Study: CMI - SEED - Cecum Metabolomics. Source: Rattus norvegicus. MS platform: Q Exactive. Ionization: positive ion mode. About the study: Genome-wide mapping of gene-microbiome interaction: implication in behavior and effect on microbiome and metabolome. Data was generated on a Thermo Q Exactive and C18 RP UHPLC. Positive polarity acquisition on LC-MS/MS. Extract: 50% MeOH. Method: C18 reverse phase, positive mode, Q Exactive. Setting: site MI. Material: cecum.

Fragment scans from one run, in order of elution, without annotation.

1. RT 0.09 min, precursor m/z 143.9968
m/z: 84.9598 122.0192 120.0236 102.9703 121.9664 97.0076 102.9481 120.9811
Abundance: 1.00 0.46 0.28 0.20 0.13 0.09 0.07 0.06

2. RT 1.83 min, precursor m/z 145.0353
m/z: 122.0192 121.9662 84.9596 97.0076 118.0646
Abundance: 1.00 0.20 0.18 0.07 0.06

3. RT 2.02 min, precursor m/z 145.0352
m/z: 122.0192 121.9661 84.9597 97.0076
Abundance: 1.00 0.31 0.19 0.07

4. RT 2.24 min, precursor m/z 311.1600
m/z: 311.1555 110.0714 201.0549 184.0964 166.0862 184.0166 55.0546
Abundance: 1.00 0.09 0.09 0.08 0.07 0.06 0.06

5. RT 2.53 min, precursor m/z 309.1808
m/z: 309.1828 209.1277 84.0808 151.0400
Abundance: 1.00 0.13 0.08 0.06

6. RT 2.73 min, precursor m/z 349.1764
m/z: 349.1749 249.1234 244.2114 86.0966 69.9838
Abundance: 1.00 0.19 0.05 0.04 0.04

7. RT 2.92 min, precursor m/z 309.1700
m/z: 118.0859 285.3007 101.0601
Abundance: 1.00 0.93 0.67

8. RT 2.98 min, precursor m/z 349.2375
m/z: 349.2398 313.2160 159.1170 95.0858 81.0701 147.1168 187.1475 93.0699 331.2248 236.1645 107.0852 105.0699 295.2065 145.1011 277.1949 133.1016 189.1273 161.0953
Abundance: 1.00 0.17 0.16 0.15 0.10 0.08 0.07 0.07 0.07 0.07 0.07 0.06 0.06 0.05 0.05 0.05 0.05 0.05

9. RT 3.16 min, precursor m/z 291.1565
m/z: 291.1580 273.1873 166.0867 135.0810 209.9689 157.1012 96.0661 79.0546 84.0812 63.0683
Abundance: 1.00 0.08 0.08 0.06 0.05 0.05 0.05 0.05 0.04 0.04

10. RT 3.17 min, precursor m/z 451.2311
m/z: 451.2300 84.0808 266.8208 305.8378
Abundance: 1.00 0.10 0.07 0.07

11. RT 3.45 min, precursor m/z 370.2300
m/z: 370.2272 253.8909 67.0430
Abundance: 1.00 0.06 0.06

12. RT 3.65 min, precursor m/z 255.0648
m/z: 255.0649 199.0739 199.1492 105.8753 84.0808 84.9599 141.0087 184.1601 240.0905 78.0824 180.7891 147.1938
Abundance: 1.00 0.02 0.02 0.02 0.02 0.02 0.02 0.02 0.02 0.01 0.01 0.01

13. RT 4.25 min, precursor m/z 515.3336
m/z: 515.3356 111.0049 280.0101 55.9934
Abundance: 1.00 0.03 0.03 0.02

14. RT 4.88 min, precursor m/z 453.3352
m/z: 191.1793 189.1635 453.3402 119.0854 201.1638 145.1009 95.0856 199.1478 159.1169 203.1797 187.1479 109.1012 121.1008 173.1327 161.1323 81.0700 133.1012 147.1165
Abundance: 1.00 0.94 0.93 0.88 0.82 0.82 0.81 0.79 0.79 0.70 0.67 0.60 0.60 0.58 0.58 0.55 0.52 0.51

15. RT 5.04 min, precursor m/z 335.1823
m/z: 335.1833 329.1977 81.0701 72.9137 56.9415
Abundance: 1.00 0.07 0.06 0.06 0.05

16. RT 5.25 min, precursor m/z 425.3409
m/z: 425.3447 95.0855 175.1479 119.0856 109.1013 107.0857 121.1013 147.1170 81.0701 161.1324 201.1639 105.0696 145.1011 173.1326 133.1011 93.0699 135.1167 187.1484
Abundance: 1.00 0.86 0.74 0.73 0.66 0.64 0.61 0.57 0.56 0.55 0.52 0.52 0.52 0.47 0.45 0.45 0.43 0.42

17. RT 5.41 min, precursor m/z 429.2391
m/z: 429.2393 107.0854 81.0699 149.1330 95.0854 302.3615 108.9325 104.0728 69.9435 93.0697 88.0398 51.9282
Abundance: 1.00 0.11 0.08 0.08 0.07 0.06 0.06 0.06 0.06 0.05 0.05 0.05

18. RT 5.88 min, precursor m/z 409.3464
m/z: 409.3491 95.0856 201.1636 107.0855 121.1012 81.0700 119.0854 109.1012 159.1169 161.1324 149.1325 147.1167 173.1327 135.1166 105.0698 145.1013 133.1011 187.1479
Abundance: 1.00 0.67 0.60 0.48 0.47 0.40 0.40 0.39 0.37 0.36 0.35 0.33 0.33 0.32 0.29 0.29 0.28 0.26

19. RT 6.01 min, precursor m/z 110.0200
m/z: 87.0042 67.0546 77.9991 96.0093 81.0701 93.0449 69.0450
Abundance: 1.00 0.15 0.13 0.12 0.04 0.04 0.04

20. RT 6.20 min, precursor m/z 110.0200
m/z: 87.0041 96.0093 77.9989 67.0546 69.0451 72.9375
Abundance: 1.00 0.12 0.11 0.07 0.05 0.03

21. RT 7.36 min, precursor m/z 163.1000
m/z: 163.0977 113.9637 72.9374 131.9742 100.0243 140.9718 123.0791 105.0334 133.9541 122.0715 97.0704
Abundance: 1.00 0.85 0.29 0.28 0.11 0.08 0.04 0.04 0.04 0.04 0.03

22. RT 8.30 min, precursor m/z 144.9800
m/z: 121.9662 62.9295 103.9555 144.9822
Abundance: 1.00 0.18 0.12 0.04

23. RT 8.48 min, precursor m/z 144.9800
m/z: 121.9662 62.9295 103.9556 144.9821
Abundance: 1.00 0.19 0.12 0.03

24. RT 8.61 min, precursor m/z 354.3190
m/z: 95.0159 131.0887 93.0366 61.0108 79.0214 117.0730 331.3039 77.0056 313.2920 71.0859 75.0263 62.9901 329.0931 194.8105 236.8870 81.0003 129.0190 291.9053
Abundance: 1.00 0.44 0.43 0.42 0.39 0.39 0.36 0.29 0.28 0.15 0.13 0.09 0.08 0.08 0.08 0.07 0.07 0.07

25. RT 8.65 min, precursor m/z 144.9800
m/z: 121.9661 62.9294 103.9556 144.9821
Abundance: 1.00 0.20 0.13 0.05

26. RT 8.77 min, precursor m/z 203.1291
m/z: 113.9637 131.9743 154.9904 72.9374
Abundance: 1.00 0.38 0.10 0.08

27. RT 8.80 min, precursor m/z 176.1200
m/z: 176.1180 134.0713 136.0872 135.0445 153.9365 137.0942 159.0665 94.8995 135.0654 123.8801
Abundance: 1.00 0.11 0.10 0.10 0.08 0.07 0.07 0.05 0.05 0.04

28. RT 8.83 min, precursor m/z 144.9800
m/z: 121.9662 62.9295 103.9557 144.9822
Abundance: 1.00 0.16 0.12 0.04

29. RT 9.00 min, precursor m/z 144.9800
m/z: 121.9662 62.9295 103.9556 144.9822
Abundance: 1.00 0.18 0.12 0.03

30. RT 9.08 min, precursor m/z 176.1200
m/z: 176.1182 153.9372 134.0714 135.0664 148.0871 135.0916 135.9262 114.1480 56.9871 94.8993
Abundance: 1.00 0.11 0.09 0.08 0.07 0.07 0.07 0.05 0.04 0.04

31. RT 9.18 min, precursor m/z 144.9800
m/z: 121.9662 62.9295 103.9555 144.9822 120.9647
Abundance: 1.00 0.19 0.12 0.05 0.03

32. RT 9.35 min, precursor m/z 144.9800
m/z: 121.9662 62.9295 103.9556 144.9823
Abundance: 1.00 0.18 0.13 0.04

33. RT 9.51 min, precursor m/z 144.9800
m/z: 121.9661 62.9294 103.9555 144.9826 120.9648
Abundance: 1.00 0.18 0.11 0.04 0.04

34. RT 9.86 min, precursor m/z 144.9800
m/z: 121.9662 62.9294 103.9555 144.9820
Abundance: 1.00 0.18 0.12 0.05

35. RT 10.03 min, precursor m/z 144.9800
m/z: 121.9661 62.9294 103.9555 144.9828
Abundance: 1.00 0.17 0.11 0.04

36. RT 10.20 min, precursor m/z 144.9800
m/z: 121.9661 62.9294 103.9554 144.9821
Abundance: 1.00 0.20 0.14 0.04

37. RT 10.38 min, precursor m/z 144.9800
m/z: 121.9661 62.9294 103.9555 144.9821
Abundance: 1.00 0.16 0.13 0.05

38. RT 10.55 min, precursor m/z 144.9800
m/z: 121.9662 62.9294 103.9554 144.9821
Abundance: 1.00 0.15 0.13 0.05

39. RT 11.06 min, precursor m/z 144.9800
m/z: 121.9661 62.9295 103.9557 144.9819
Abundance: 1.00 0.19 0.13 0.06

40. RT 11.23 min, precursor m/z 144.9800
m/z: 121.9661 62.9295 103.9554
Abundance: 1.00 0.21 0.13

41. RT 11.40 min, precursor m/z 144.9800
m/z: 121.9662 62.9295 103.9555 144.9821
Abundance: 1.00 0.18 0.12 0.06

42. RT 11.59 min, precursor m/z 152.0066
m/z: 88.0043 97.0096 89.0021 120.0180
Abundance: 1.00 0.62 0.14 0.13

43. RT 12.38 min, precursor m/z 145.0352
m/z: 122.0192 121.9662 84.9598 97.0077 62.9295 126.9558 103.9561
Abundance: 1.00 0.28 0.13 0.08 0.05 0.04 0.04
